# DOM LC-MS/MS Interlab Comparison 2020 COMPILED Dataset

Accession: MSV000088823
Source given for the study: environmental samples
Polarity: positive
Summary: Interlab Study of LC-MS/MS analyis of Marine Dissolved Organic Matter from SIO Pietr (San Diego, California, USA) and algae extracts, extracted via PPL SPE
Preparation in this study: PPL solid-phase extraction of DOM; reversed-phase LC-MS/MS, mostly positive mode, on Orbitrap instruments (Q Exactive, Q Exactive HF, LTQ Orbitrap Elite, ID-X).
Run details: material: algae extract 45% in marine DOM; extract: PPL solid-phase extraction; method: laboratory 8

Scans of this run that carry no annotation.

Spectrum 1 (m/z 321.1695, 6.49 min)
    191.1063		9
    229.1224		12
    243.1377		12
    247.1329		10
    257.1181		9
    257.1537		19
    261.1126		12
    261.1482		16
    275.1280		12
    275.1638		19
    285.1487		15
    303.1217		13
    303.1586		36
    321.1683		100

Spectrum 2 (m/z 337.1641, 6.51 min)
    73.0654		40
    145.0859		41
    217.1227		16
    231.1371		18
    245.1173		15
    245.1531		16
    259.1333		17
    273.1484		35
    277.1431		18
    291.1589		35
    301.1432		29
    319.1535		58
    319.1892		19
    337.1624		100

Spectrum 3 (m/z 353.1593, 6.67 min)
    187.1118		27
    219.0498		47
    229.1224		20
    247.1331		24
    257.1176		21
    275.1278		27
    289.1432		34
    293.1378		21
    307.1523		34
    317.1382		24
    317.1746		26
    335.1475		47
    335.1834		34
    353.1577		100

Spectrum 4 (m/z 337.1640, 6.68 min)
    97.0290		6
    151.0752		9
    203.1069		6
    217.1222		7
    220.9539		6
    235.1329		23
    245.1540		8
    259.1332		8
    273.1485		13
    291.1217		6
    291.1591		9
    301.1432		10
    319.1538		24
    337.1625		100

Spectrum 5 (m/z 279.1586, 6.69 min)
    81.0704		11
    95.0860		13
    107.0858		9
    121.1013		12
    133.1012		9
    201.1273		10
    219.1017		11
    219.1380		19
    233.1535		16
    243.1377		9
    251.1644		18
    261.1119		10
    261.1484		60
    279.1575		100

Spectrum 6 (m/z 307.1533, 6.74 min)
    121.1014		10
    215.1427		6
    219.1379		7
    220.9465		6
    229.1224		7
    233.1174		6
    243.1380		13
    247.1329		7
    261.1485		31
    271.1325		6
    271.1697		6
    289.1430		15
    289.1796		13
    307.1520		100

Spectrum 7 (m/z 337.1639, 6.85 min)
    213.1277		11
    235.1327		15
    241.1225		11
    245.1177		12
    245.1534		11
    259.1334		16
    273.1486		23
    277.1431		14
    291.1227		10
    291.1595		19
    301.1428		13
    319.1535		41
    319.1878		12
    337.1625		100

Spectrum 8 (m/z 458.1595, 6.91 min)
    93.0703		13
    123.0804		12
    161.0965		12
    247.1315		14
    274.0508		12
    275.0580		20
    288.0651		29
    367.1218		13
    417.1518		21
    417.1877		17
    423.1644		17
    423.1990		11
    426.1320		16
    458.1576		100

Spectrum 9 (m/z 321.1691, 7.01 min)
    107.0859		9
    215.1431		9
    220.9447		9
    229.1224		9
    243.1378		13
    257.1534		15
    261.1483		25
    275.1273		12
    275.1641		18
    285.1488		13
    289.1426		13
    303.1247		9
    303.1584		34
    321.1679		100

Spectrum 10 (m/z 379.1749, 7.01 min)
    241.1223		10
    255.1380		16
    287.1638		10
    297.1488		14
    301.1430		19
    315.1586		23
    319.1539		10
    333.1329		10
    333.1692		23
    343.1549		14
    343.1898		11
    361.1642		39
    361.2012		15
    379.1731		100

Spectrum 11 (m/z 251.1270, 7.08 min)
    145.1011		6
    149.0962		9
    163.1115		7
    173.0960		6
    177.0909		12
    191.1065		18
    205.1223		16
    209.1172		9
    215.8190		14
    219.1014		16
    223.1325		7
    233.1172		14
    233.1534		12
    251.1260		100

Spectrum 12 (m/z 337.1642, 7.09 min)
    133.1010		12
    171.1165		12
    220.9581		16
    231.1383		13
    245.1531		13
    259.1335		20
    273.0776		12
    273.1480		21
    277.1426		15
    291.1587		24
    301.1433		17
    319.1533		41
    319.1886		20
    337.1624		100

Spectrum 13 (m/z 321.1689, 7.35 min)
    159.1166		6
    187.1118		6
    201.1273		6
    219.1378		5
    220.9537		5
    229.1219		5
    243.1384		7
    257.1539		10
    261.1483		9
    275.1645		10
    285.1482		8
    303.1591		20
    303.1944		6
    321.1676		100

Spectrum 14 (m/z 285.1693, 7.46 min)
    69.0705		19
    97.0651		19
    111.0807		45
    143.0703		31
    151.0753		17
    171.1165		21
    175.0965		20
    189.1274		31
    207.1379		57
    217.1222		51
    235.1328		94
    253.1432		100
    267.1589		17
    285.1674		53

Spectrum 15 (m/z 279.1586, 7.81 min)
    97.0651		23
    109.1016		9
    123.0805		8
    145.1010		8
    173.1325		8
    219.1378		23
    220.9546		11
    233.1171		8
    233.1532		19
    243.1385		11
    247.1324		11
    261.1485		45
    261.1845		8
    279.1577		100

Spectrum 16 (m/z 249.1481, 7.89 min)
    59.0498		15
    133.1011		7
    147.1167		5
    149.1325		6
    175.1117		5
    189.0907		9
    189.1273		9
    203.1429		10
    207.1378		10
    217.1216		5
    220.9570		6
    221.1535		7
    231.1377		20
    249.1472		100

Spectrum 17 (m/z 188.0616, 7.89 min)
    57.0705		79
    83.0496		36
    84.0448		79
    111.0442		98
    126.0551		74
    128.0706		83
    146.1045		68
    147.0309		52
    147.0801		52
    156.1017		49
    160.1199		52
    170.0808		71
    170.1173		100
    186.0483		37

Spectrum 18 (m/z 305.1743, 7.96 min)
    157.1013		11
    159.1165		10
    161.0957		10
    217.1220		11
    220.9508		12
    245.1171		12
    245.1537		18
    259.1330		14
    259.1689		22
    269.1530		10
    287.1265		11
    287.1638		33
    287.2004		12
    305.1734		100

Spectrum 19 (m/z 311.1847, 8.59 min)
    107.0857		48
    149.0961		69
    201.1640		37
    229.1586		73
    233.1536		42
    237.1482		37
    247.1328		96
    247.1690		41
    249.1828		40
    261.1486		50
    275.1639		91
    279.1590		94
    293.1742		61
    311.1810		100

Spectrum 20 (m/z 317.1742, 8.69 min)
    69.0704		7
    119.0856		8
    157.1009		8
    164.0703		8
    211.1479		8
    243.1373		8
    253.1580		8
    257.1537		17
    271.1694		18
    281.1532		8
    299.1637		23
    299.2005		11
    302.0414		7
    317.1732		100

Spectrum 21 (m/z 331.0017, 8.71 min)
    98.9845		100
    140.0105		5
    174.9920		7
    176.9890		16
    252.9969		4
    254.9942		3
    313.1797		3

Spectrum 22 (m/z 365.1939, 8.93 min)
    81.0704		2
    86.0969		3
    95.0860		4
    107.0858		2
    109.1015		3
    119.0858		2
    121.1013		2
    123.0805		3
    211.2250		3
    220.9633		4
    220.9891		2
    347.1847		4
    347.2214		3
    365.1934		100

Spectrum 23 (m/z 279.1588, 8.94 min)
    57.0706		4
    81.0704		5
    95.0861		6
    121.1014		4
    133.1011		4
    217.2265		4
    217.2398		7
    219.1378		21
    233.1537		5
    251.0473		4
    251.1640		13
    261.1484		12
    261.1845		6
    279.1570		100

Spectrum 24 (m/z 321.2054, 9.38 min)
    97.0288		5
    121.0650		7
    133.1012		4
    163.0752		5
    191.1429		8
    216.0268		6
    216.0400		7
    219.1379		18
    261.1848		4
    271.1687		5
    289.1794		20
    293.2107		4
    303.1946		7
    321.2043		100

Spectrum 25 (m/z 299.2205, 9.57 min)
    69.0706		5
    81.0705		7
    83.0861		6
    95.0860		10
    109.1015		8
    121.1014		6
    133.1012		5
    147.1171		5
    203.1796		6
    239.2003		11
    249.1849		9
    263.2006		7
    267.1954		22
    299.2189		100

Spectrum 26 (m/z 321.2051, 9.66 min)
    81.0705		3
    95.0860		3
    97.0288		6
    107.0859		2
    109.1014		3
    121.1013		2
    129.0546		2
    191.1429		11
    216.0164		6
    219.1378		25
    289.1796		10
    303.1951		2
    303.2312		2
    321.2045		100

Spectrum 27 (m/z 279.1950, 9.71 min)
    67.0549		14
    81.0704		24
    95.0860		30
    107.0859		12
    109.1015		21
    121.1014		19
    135.1168		13
    145.1010		12
    163.1117		19
    219.1743		22
    229.1584		15
    247.1691		43
    261.1848		18
    279.1939		100

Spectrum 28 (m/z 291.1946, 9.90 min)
    71.0862		8
    81.0704		9
    95.0859		6
    109.1014		6
    119.0858		5
    121.1012		5
    147.0804		5
    167.0700		6
    193.1222		100
    259.1329		6
    259.1689		11
    273.1844		11
    277.1430		10
    291.1936		59

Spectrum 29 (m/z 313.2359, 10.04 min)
    57.0706		6
    69.0705		6
    81.0704		9
    95.0859		10
    107.0858		7
    109.1015		7
    133.1012		6
    135.1168		9
    216.2463		12
    249.1484		11
    263.2003		50
    281.2108		57
    295.2261		10
    313.2346		100

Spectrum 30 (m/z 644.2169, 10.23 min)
    57.0342		4
    99.0808		5
    220.9615		7
    251.0465		100
    263.0468		8
    291.0777		87
    349.1195		28
    599.1585		4

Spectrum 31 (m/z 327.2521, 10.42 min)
    57.0706		6
    69.0705		4
    81.0704		5
    83.0860		4
    95.0860		5
    127.1118		6
    179.1429		11
    231.2104		4
    249.2212		6
    277.2159		29
    295.2264		48
    309.2420		7
    313.2370		6
    327.2502		100

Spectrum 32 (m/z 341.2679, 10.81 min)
    57.0706		6
    69.0705		11
    81.0705		8
    83.0861		9
    95.0860		7
    97.1016		11
    107.0859		5
    109.1014		6
    111.1171		7
    121.1013		6
    263.2369		20
    291.2316		100
    309.2421		6
    341.2662		85

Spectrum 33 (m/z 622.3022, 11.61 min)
    216.0973		14
    216.1106		4
    461.2222		3
    476.2448		14
    534.2493		4
    548.2653		7
    563.2887		100
    622.3020		65

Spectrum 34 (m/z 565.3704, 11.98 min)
    89.9527		4
    95.0614		4
    113.9832		3
    176.9252		4
    253.1043		12
    281.2948		8
    282.2784		19
    299.3053		6
    309.3266		6
    310.3099		19
    313.1236		4
    327.3375		4
    559.0034		5
    565.3659		100

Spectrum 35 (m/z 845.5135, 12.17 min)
    78.9204		11
    104.9741		12
    105.1303		11
    121.0707		12
    122.0036		11
    225.9104		11
    301.7044		21
    469.0340		11
    497.3089		56
    629.5144		12
    669.4182		78
    709.4457		22
    809.5372		100
    845.5101		22

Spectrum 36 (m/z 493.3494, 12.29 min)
    159.8414		2
    220.9830		7
    221.0007		11
    221.0131		6
    221.0236		6
    221.0336		5
    395.0822		3
    398.6847		2
    465.9082		2
    493.3495		100

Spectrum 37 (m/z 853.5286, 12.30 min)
    67.9522		5
    109.1010		6
    274.1351		6
    301.7037		6
    395.1663		6
    434.2000		6
    597.2870		13
    651.4067		39
    722.8860		7
    853.5287		100

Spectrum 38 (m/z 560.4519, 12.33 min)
    61.9132		46
    65.8846		53
    267.7663		47
    301.7049		100
    313.2730		93
    334.8305		74
    373.9916		60
    385.9733		59
    483.5913		59
    506.8176		56
    545.8364		65

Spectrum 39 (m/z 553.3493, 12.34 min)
    60.9247		6
    111.0534		6
    124.0329		6
    165.9985		6
    205.0656		6
    278.3409		6
    289.1134		6
    308.7795		6
    313.1809		14
    361.6643		7
    413.3759		6
    507.3635		7
    545.8975		8
    553.3459		100

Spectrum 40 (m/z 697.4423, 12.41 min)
    349.1985		18
    385.1772		5
    405.2249		4
    547.3981		3
    577.4075		3
    623.2508		5
    643.4537		6
    659.4494		7
    661.4648		100
    697.4398		83

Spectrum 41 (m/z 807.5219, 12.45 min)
    214.9390		91
    278.2395		4
    313.2743		4
    333.2033		54
    379.8550		3
    416.3599		3
    422.8939		4
    462.5153		3
    497.3088		26
    545.7240		4
    551.2831		13
    643.4512		4
    771.4323		4
    807.5219		100

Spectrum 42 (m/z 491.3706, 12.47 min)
    52.0255		1
    61.9645		1
    64.0901		1
    100.1124		1
    171.0106		1
    215.0736		25
    223.0669		1
    232.9218		1
    276.1927		1
    305.2080		1
    319.2247		1
    321.2649		1
    333.2390		5
    491.3704		100

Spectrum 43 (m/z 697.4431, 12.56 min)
    66.0906		7
    100.9846		6
    102.9722		6
    312.7380		7
    349.1978		26
    385.1756		8
    397.2382		8
    405.2252		7
    485.5084		7
    661.4641		67
    697.4412		100

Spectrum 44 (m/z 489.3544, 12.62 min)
    56.9719		3
    72.0746		3
    202.2001		3
    215.2637		28
    301.6802		3
    446.2445		3
    483.5361		3
    489.3557		100

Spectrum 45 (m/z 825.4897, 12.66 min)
    68.9759		4
    85.0290		5
    243.0831		4
    301.6868		5
    309.7292		4
    313.2735		8
    315.1928		10
    497.3090		35
    517.0581		4
    533.2729		13
    533.6809		5
    712.4357		5
    789.5106		100
    825.4870		9

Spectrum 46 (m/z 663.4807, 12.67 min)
    70.0647		1
    217.0679		7
    217.0814		11
    235.1133		1
    351.2141		22
    351.2371		1
    373.3553		1
    383.1426		1
    407.2401		7
    439.2051		3
    495.2675		2
    573.1053		1
    607.3941		1
    663.4815		100

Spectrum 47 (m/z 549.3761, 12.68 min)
    70.9049		1
    97.0736		1
    237.1093		6
    280.1812		1
    293.1358		2
    301.6810		2
    313.2743		2
    435.2540		4
    447.2186		2
    461.2347		2
    521.2536		1
    521.2894		6
    545.6536		2
    549.3768		100

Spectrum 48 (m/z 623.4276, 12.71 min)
    50.0720		1
    85.9698		2
    95.0858		2
    150.9381		2
    270.1750		2
    301.6809		3
    311.2575		3
    313.1770		18
    369.2040		17
    545.2527		3
    547.4685		2
    547.5161		3
    623.4282		100

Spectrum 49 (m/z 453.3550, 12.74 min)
    103.0467		1
    123.9535		2
    137.0692		1
    139.8257		1
    170.8009		1
    214.8808		16
    214.8939		21
    229.9733		1
    282.7857		1
    299.2937		1
    301.7084		2
    378.1978		1
    453.3553		100

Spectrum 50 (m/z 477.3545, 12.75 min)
    116.0155		1
    138.9207		1
    227.0770		2
    269.1641		1
    337.0248		1
    477.3549		100

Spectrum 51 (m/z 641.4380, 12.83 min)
    161.8447		3
    182.0820		2
    189.9909		2
    195.0497		2
    313.2735		3
    329.1726		8
    331.1872		7
    641.4383		100

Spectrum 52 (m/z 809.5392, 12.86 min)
    64.0436		4
    87.8992		3
    124.0902		4
    143.0392		4
    215.2680		100
    238.1832		4
    335.2194		6
    497.3077		24
    532.3057		4
    553.2986		7
    619.9376		4
    809.5367		37

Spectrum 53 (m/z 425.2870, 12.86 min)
    79.9674		1
    155.8939		2
    205.1828		2
    354.0260		2
    373.4216		2
    384.1503		3
    425.2876		100

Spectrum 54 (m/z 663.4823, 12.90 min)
    220.9955		5
    221.0146		15
    221.0273		10
    351.2136		12
    354.9850		3
    383.1407		3
    407.2382		3
    410.9695		3
    471.8656		3
    495.2649		6
    551.3266		3
    625.4421		6
    627.4578		8
    663.4817		100

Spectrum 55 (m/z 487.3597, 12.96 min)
    74.0008		2
    122.9752		2
    148.0093		2
    224.8226		2
    271.1322		2
    303.8679		1
    487.3605		100

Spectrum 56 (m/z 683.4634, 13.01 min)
    335.2194		6
    533.3820		3
    547.3963		56
    645.4700		5
    647.4856		100

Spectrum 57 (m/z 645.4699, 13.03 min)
    178.8965		2
    202.2340		2
    215.1045		7
    215.1174		45
    301.6826		3
    333.2029		11
    335.2202		3
    373.8010		2
    376.3226		2
    389.2309		3
    486.2610		2
    545.4881		2
    558.4161		2
    645.4704		100

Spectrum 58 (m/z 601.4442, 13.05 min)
    100.1122		2
    131.1642		2
    218.8491		2
    221.0004		4
    221.0210		7
    221.0338		11
    221.0442		3
    241.2644		2
    291.1927		5
    347.2211		3
    420.3482		3
    451.1291		2
    489.3139		2
    601.4445		100

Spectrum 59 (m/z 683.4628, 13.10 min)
    335.2197		13
    391.2454		5
    507.3656		40
    547.3962		27
    645.4694		6
    647.4857		100

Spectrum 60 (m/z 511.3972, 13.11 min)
    61.9460		1
    71.0261		1
    128.0195		1
    157.0628		2
    215.0506		1
    215.2554		30
    215.2687		5
    318.7123		1
    416.7305		1
    444.2705		1
    511.3968		100

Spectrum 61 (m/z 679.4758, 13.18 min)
    104.9331		5
    159.8149		6
    165.9682		6
    252.1696		6
    315.0529		6
    331.1888		8
    367.1634		5
    367.2092		10
    367.2451		12
    406.6848		7
    643.4531		17
    679.4709		100

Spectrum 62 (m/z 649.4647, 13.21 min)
    56.9186		2
    88.0217		3
    96.0220		2
    149.1341		3
    220.9953		13
    221.0085		13
    313.9854		3
    337.1983		9
    537.3197		3
    649.4632		100

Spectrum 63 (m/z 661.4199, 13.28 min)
    301.7068		4
    313.1771		20
    625.4435		100
    661.4118		7

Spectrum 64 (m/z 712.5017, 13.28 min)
    52.9055		2
    65.0364		3
    85.9112		2
    155.9337		2
    219.8527		2
    220.9985		11
    221.0114		12
    234.7465		3
    428.7426		3
    514.3367		4
    712.4972		100

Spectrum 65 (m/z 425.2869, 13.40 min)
    96.0371		2
    165.1902		2
    221.0192		16
    239.1495		2
    322.9042		2
    347.6800		2
    384.1514		2
    425.2870		100

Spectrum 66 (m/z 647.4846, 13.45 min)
    60.0052		3
    62.0319		2
    66.0275		2
    71.9062		2
    139.1848		2
    152.1502		3
    194.0165		3
    200.8425		3
    261.0562		3
    277.3138		3
    293.2642		3
    335.2194		5
    647.4869		100

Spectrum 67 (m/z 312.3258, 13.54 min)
    50.0779		1
    52.9234		1
    61.0825		1
    100.1124		2
    102.0916		1
    116.1075		1
    124.8340		1
    213.0911		3
    239.1483		1
    312.3259		100

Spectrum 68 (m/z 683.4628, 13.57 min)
    108.9840		5
    126.8399		5
    173.0266		6
    219.0403		54
    335.2195		12
    507.3661		18
    521.3820		18
    533.3771		6
    547.3953		11
    552.5886		6
    555.1784		6
    629.4743		8
    647.4854		100
    683.4614		45

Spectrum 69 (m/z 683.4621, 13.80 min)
    94.1141		3
    268.0282		4
    268.9204		3
    335.2190		7
    391.2441		5
    507.3660		6
    521.3805		17
    533.3798		19
    546.3641		5
    629.4681		5
    647.4855		100
    683.4626		72

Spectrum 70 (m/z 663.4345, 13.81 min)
    439.2040		8
    495.2673		11
    546.6580		3
    551.3281		7
    607.3875		5
    627.4589		100

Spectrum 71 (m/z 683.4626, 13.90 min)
    56.9610		4
    215.0949		100
    221.1147		4
    267.7855		5
    301.6806		7
    335.2194		37
    391.2462		11
    507.8907		4
    521.3816		13
    533.3817		14
    558.4339		4
    629.4737		9
    647.4861		77
    683.4629		69

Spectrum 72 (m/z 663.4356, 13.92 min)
    301.7057		6
    315.1927		14
    371.2196		7
    383.1399		4
    439.2035		10
    495.2652		13
    546.5201		4
    551.3288		11
    607.3904		7
    627.4592		100

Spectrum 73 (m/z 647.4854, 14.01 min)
    59.0842		2
    77.9714		2
    108.9978		2
    159.9315		2
    179.9047		2
    264.8899		2
    311.9969		2
    314.6949		2
    325.1172		2
    335.2201		5
    392.7063		2
    546.0430		2
    546.1101		2
    647.4868		100

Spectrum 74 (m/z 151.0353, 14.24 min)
    77.9994		11
    87.0046		65
    96.0098		8
    100.0247		14
    105.0037		7
    110.0203		100
    113.9639		21
    118.0352		5
    123.0405		6
    128.0194		41
    131.9743		11
    146.0298		7
    151.0352		23

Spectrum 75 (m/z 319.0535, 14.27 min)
    213.9845		7
    220.0707		6
    231.9950		100
    237.0000		5
    250.0055		73
    255.0109		62
    273.0215		27
    278.0269		27
    296.0373		7
    319.0536		4

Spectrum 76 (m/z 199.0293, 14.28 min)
    97.0081		11
    106.9923		37
    125.0027		100
    130.0081		16
    134.9728		4
    141.0006		4
    148.0185		29
    158.0029		86
    171.0344		5
    176.0134		61
    199.0294		14

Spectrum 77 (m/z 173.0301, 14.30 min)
    99.0037		5
    122.0194		38
    131.9298		4
    132.0036		18
    145.0352		10
    148.9770		5
    149.9403		13
    149.9780		3
    150.0141		100
    173.0301		37

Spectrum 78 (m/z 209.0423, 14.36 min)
    57.0706		53
    84.9603		100
    85.9636		16
    102.9706		22
    117.9598		45
    125.9865		21
    135.9702		21
    143.9969		43
    145.0001		26
    165.0459		25
    167.0128		21
    174.0511		16
    177.0553		37
    186.0608		16

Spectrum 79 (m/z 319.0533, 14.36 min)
    213.9842		9
    221.1406		4
    231.9951		100
    237.0005		5
    250.0056		82
    255.0110		61
    273.0216		27
    278.0269		23
    296.0371		5

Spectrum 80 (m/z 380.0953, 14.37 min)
    56.0418		5
    84.9604		52
    98.9560		5
    102.9709		11
    169.2004		6
    180.0755		6
    288.0579		17
    298.0417		26
    306.0692		8
    316.0528		100
    334.0634		24
    339.0685		47

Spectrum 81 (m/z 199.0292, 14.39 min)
    97.0080		10
    106.9923		39
    115.9643		3
    116.9622		5
    125.0027		100
    130.0080		11
    134.9727		6
    141.0005		4
    148.0185		21
    158.0029		79
    176.0134		58
    199.0294		8

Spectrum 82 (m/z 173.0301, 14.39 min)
    90.9038		4
    99.0037		6
    122.0195		36
    125.9612		4
    130.9666		5
    131.9299		4
    132.0037		17
    145.0353		8
    148.9771		13
    149.9405		16
    149.9785		8
    150.0142		100
    173.0302		29

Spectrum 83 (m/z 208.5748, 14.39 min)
    57.0707		79
    137.0146		18
    146.0199		12
    147.0350		3
    156.0404		13
    160.0306		4
    165.0459		100
    174.0511		63
    188.0618		40
    195.9740		3
    197.0672		9

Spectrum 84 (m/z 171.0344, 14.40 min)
    78.9977		5
    88.9531		12
    89.0715		5
    97.0081		39
    106.9636		3
    120.0238		30
    128.9509		5
    130.0081		48
    143.0396		5
    146.9613		5
    148.0185		100
    171.0345		17

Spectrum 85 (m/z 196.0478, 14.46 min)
    57.0707		3
    72.9378		11
    90.9482		5
    113.9640		100
    131.9744		58
    149.9615		4
    154.9902		21
    172.9775		5

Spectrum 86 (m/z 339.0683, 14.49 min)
    84.9603		87
    102.9707		20
    125.9865		5
    200.8665		5
    201.0914		5
    219.9799		34
    288.0575		30
    298.0416		21
    306.0684		13
    315.8862		9
    316.0526		100
    328.9861		5
    334.0637		22
    339.0689		33

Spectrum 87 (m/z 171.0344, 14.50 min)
    72.0451		3
    78.9976		5
    88.9531		10
    89.0715		6
    97.0080		39
    106.9635		3
    120.0238		29
    128.9509		6
    130.0080		47
    143.0396		4
    146.9613		7
    147.9631		5
    148.0184		100
    171.0345		13

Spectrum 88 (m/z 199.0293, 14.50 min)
    74.0971		4
    97.0080		10
    106.9923		36
    116.9621		4
    125.0027		100
    126.9558		5
    130.0080		8
    134.9725		7
    141.0005		5
    144.9661		5
    148.0185		16
    158.0029		72
    176.0134		58
    199.0296		5

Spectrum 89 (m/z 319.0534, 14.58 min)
    213.9847		8
    221.1322		3
    221.1447		11
    231.9951		100
    250.0056		90
    255.0110		47
    273.0218		21
    278.0272		11

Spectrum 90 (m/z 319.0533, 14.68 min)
    213.1273		3
    213.9847		7
    220.8286		8
    220.8424		11
    231.9950		100
    250.0055		68
    255.0109		42
    273.0214		20
    273.1484		5
    278.0273		4
    296.0702		4
    301.1436		6

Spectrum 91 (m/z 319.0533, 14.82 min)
    57.0707		6
    213.0912		6
    220.9161		19
    220.9332		14
    220.9450		14
    220.9557		11
    220.9653		8
    231.9951		100
    250.0057		68
    255.0112		35
    255.1387		7
    273.0220		15
    273.1486		7
    301.1435		13
